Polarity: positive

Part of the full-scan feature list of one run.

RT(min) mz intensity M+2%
18.05 304.907 4.2e1 -
18.06 299.912 2.3e1 -
18.06 143.155 5.1e0 -
18.06 413.798 4.1e0 -
18.07 156.978 2.1e1 -
18.07 481.731 1.7e1 -
18.07 186.430 7.1e0 -
18.08 153.006 1.8e1 -
18.10 509.734 3.1e1 -
18.10 305.905 3.0e1 -
18.10 285.905 2.5e1 -
18.10 275.896 3.7e1 -
18.10 109.028 7.7e0 -
18.11 183.997 1.8e1 -
18.11 165.451 1.0e1 -
18.12 263.872 3.8e1 -
18.12 480.735 2.4e1 -
18.12 254.864 1.5e1 -
18.12 238.384 1.4e1 -
18.12 482.729 6.1e0 -
18.12 144.937 5.1e0 -
18.13 361.807 1.8e1 -
18.13 365.799 1.2e1 -
18.13 165.456 9.1e0 -
18.13 552.674 7.1e0 -
18.13 100.022 5.3e0 -
18.14 149.962 2.4e1 -
18.14 289.904 1.0e1 -
18.14 494.823 9.1e0 -
18.15 244.877 2.8e1 -
18.15 126.974 1.6e1 -
18.15 145.930 1.5e1 -
18.15 151.955 1.0e1 -
18.16 183.991 1.5e1 -
18.16 453.790 2.8e1 -
18.16 250.864 5.1e0 -
18.17 304.904 2.6e1 -
18.17 108.969 1.1e1 -
18.18 236.949 8.1e0 -
18.18 101.972 7.1e0 -
18.19 263.878 3.8e1 -
18.20 156.977 1.7e1 -
18.20 410.787 1.1e1 -
18.20 217.866 9.1e0 -
18.20 136.469 8.4e0 -
18.21 185.994 3.3e1 -
18.21 118.944 9.1e0 -
18.21 142.654 4.1e0 -
18.21 305.917 1.5e1 -
18.21 235.878 1.1e1 -
18.22 147.972 1.1e1 -
18.22 110.980 5.1e0 -
18.23 193.926 2.4e1 -
18.23 117.941 1.6e1 -
18.23 234.953 1.3e1 -
18.24 581.664 6.8e0 -
18.24 100.013 6.1e0 -
18.24 174.038 5.1e0 -
18.26 149.954 2.4e1 -
18.27 186.965 4.0e1 -
18.27 126.980 1.2e1 -
18.27 107.951 3.6e0 -
18.27 414.761 1.2e1 -
18.27 172.964 4.1e0 -
18.28 507.751 4.3e0 -
18.28 242.887 4.1e0 -
18.29 276.899 1.8e1 -
18.29 131.987 7.5e0 -
18.29 107.074 5.6e0 -
18.30 118.946 2.3e1 -
18.30 102.093 1.6e1 -
18.30 525.740 6.1e0 -
18.31 111.975 3.3e1 -
18.31 263.872 2.9e1 -
18.31 262.868 1.7e1 -
18.32 145.935 2.7e1 -
18.32 179.994 4.1e0 -
18.33 338.856 1.1e1 -
18.33 141.008 7.1e0 -
18.34 304.901 2.0e1 -
18.34 102.955 4.1e0 -
18.35 111.026 1.6e1 -
18.35 144.961 6.1e0 -
18.35 202.021 5.7e0 -
18.36 100.511 8.1e0 -
18.37 124.957 5.1e0 -
18.38 277.917 1.1e1 -
18.38 125.973 8.1e0 -
18.38 131.942 8.8e0 -
18.39 293.853 1.1e1 -
18.39 112.017 6.1e0 -
18.40 305.924 1.0e1 -
18.41 102.108 5.6e0 -
18.41 158.013 4.1e0 -
18.42 135.951 2.2e1 -
18.42 201.009 2.1e1 -
18.42 107.075 7.1e0 -
18.43 156.013 1.2e1 -
18.43 106.995 6.1e0 -
18.43 161.978 6.1e0 -
